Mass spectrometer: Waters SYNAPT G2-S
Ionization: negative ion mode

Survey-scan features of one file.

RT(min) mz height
11.96 774.539 1.5e4
11.96 355.158 1.5e4
11.96 714.506 7.6e3
11.96 792.551 6.2e3
11.96 457.287 5.6e3
12.01 281.249 9.4e5
12.01 381.173 2.5e4
12.01 769.552 6.7e3
12.01 357.280 6.6e3
12.01 116.929 6.5e3
12.11 307.264 6.0e3
12.13 524.277 8.0e3
12.13 817.500 6.1e3
12.13 740.521 4.5e3
12.14 500.277 1.9e4
12.14 790.536 7.0e3
12.33 732.561 6.7e3
12.53 582.509 2.1e4
12.54 572.480 8.4e3
12.54 536.503 7.2e3
12.71 283.264 2.1e5
12.71 766.536 7.1e4
12.71 742.536 3.7e4
12.71 500.277 2.8e4
12.71 383.189 1.7e4
12.71 790.536 1.5e4
12.71 750.540 1.5e4
12.71 776.556 1.0e4
12.71 740.520 6.8e3
12.71 714.505 6.7e3
12.71 327.289 5.0e3
12.71 844.685 4.0e3
12.73 309.279 6.9e4
12.73 524.277 1.1e4
12.73 116.929 9.1e3
12.73 774.538 9.1e3
12.73 526.291 3.9e3
12.73 528.307 3.9e3
12.81 443.246 6.1e3
12.94 507.367 1.6e4
13.02 746.510 1.4e4
13.02 749.527 7.8e3
13.04 772.525 4.1e3
13.21 722.511 1.4e4
13.21 738.506 6.8e3
13.21 764.521 6.2e3
13.33 407.295 1.0e4
13.33 135.971 4.1e3
13.36 141.924 4.3e4
13.36 168.990 4.6e3
13.36 692.618 4.1e3
13.36 142.924 3.8e3
13.39 265.148 2.0e5
13.39 421.226 9.8e4
13.39 747.516 3.8e4
13.39 279.164 3.6e4
13.39 309.174 1.5e4
13.39 251.132 1.4e4
13.39 773.531 1.0e4
13.39 808.512 8.7e3
13.39 782.495 6.5e3
13.39 777.557 6.3e3
13.39 709.608 5.5e3
13.39 323.190 4.2e3
13.41 293.179 1.2e5
13.41 865.500 4.7e4
13.41 847.440 4.2e4
13.41 848.447 3.7e4
13.41 465.303 3.0e4
13.41 965.424 2.8e4
13.41 866.462 2.2e4
13.41 307.195 2.2e4
13.41 463.288 2.0e4
13.41 842.462 1.9e4
13.41 822.435 1.8e4
13.41 321.210 1.4e4
13.41 846.435 1.3e4
13.41 337.205 1.2e4
13.41 874.464 1.1e4
13.41 959.455 1.1e4
13.41 873.457 1.0e4
13.41 983.456 9.7e3
13.41 864.446 9.2e3
13.41 838.432 9.0e3
13.41 876.483 9.0e3
13.41 890.461 8.2e3
13.41 817.500 7.7e3
13.41 311.169 7.5e3
13.41 957.441 7.1e3
13.41 319.231 7.0e3
13.41 473.282 6.2e3
13.41 381.231 6.1e3
13.41 840.444 5.6e3
13.41 872.451 5.3e3
13.41 682.588 5.2e3
13.41 479.319 5.1e3
13.41 351.220 4.5e3
13.41 816.445 4.1e3
13.41 819.510 3.9e3
13.42 116.929 6.2e4
13.42 216.854 3.0e4
13.42 134.895 2.9e4
13.42 600.202 1.8e4
13.42 136.892 9.6e3
13.42 624.202 9.0e3
13.42 275.169 7.0e3
13.42 199.851 6.9e3
13.42 99.926 6.4e3
13.42 117.929 5.4e3
13.44 931.515 5.3e3
13.44 876.499 5.1e3
13.44 949.526 4.5e3
13.46 500.278 4.3e4
13.46 859.531 2.9e4
13.46 883.531 2.5e4
13.46 524.278 2.3e4
13.46 857.516 1.8e4
13.46 833.516 1.2e4
13.46 826.557 1.1e4
13.46 830.588 9.2e3
13.46 871.531 8.5e3
13.46 909.547 8.4e3
13.46 526.292 8.1e3
13.46 478.293 7.9e3
13.46 528.308 6.1e3
13.46 828.571 4.8e3
13.46 476.278 4.7e3
13.46 878.589 3.9e3
13.47 804.573 1.3e4
13.47 778.558 6.2e3
13.47 802.558 5.1e3
13.47 744.550 5.1e3
13.47 747.565 3.8e3
13.71 384.935 3.1e4
13.71 520.909 2.3e4
13.71 588.897 2.2e4
13.71 656.884 1.0e4
13.71 724.870 8.5e3
13.71 792.857 7.3e3
13.71 860.844 5.6e3
13.71 928.831 5.2e3
13.71 996.818 4.2e3
13.73 248.961 4.9e4
13.73 316.948 4.1e4
13.73 112.986 3.6e4
13.73 452.922 2.8e4
13.73 180.973 1.4e4
13.73 604.871 4.5e3
13.73 536.884 3.8e3
13.77 378.918 3.9e3
14.02 322.886 6.3e3
14.07 174.956 2.5e4
14.07 304.914 1.5e4
14.07 130.967 6.8e3
14.09 242.943 5.0e3
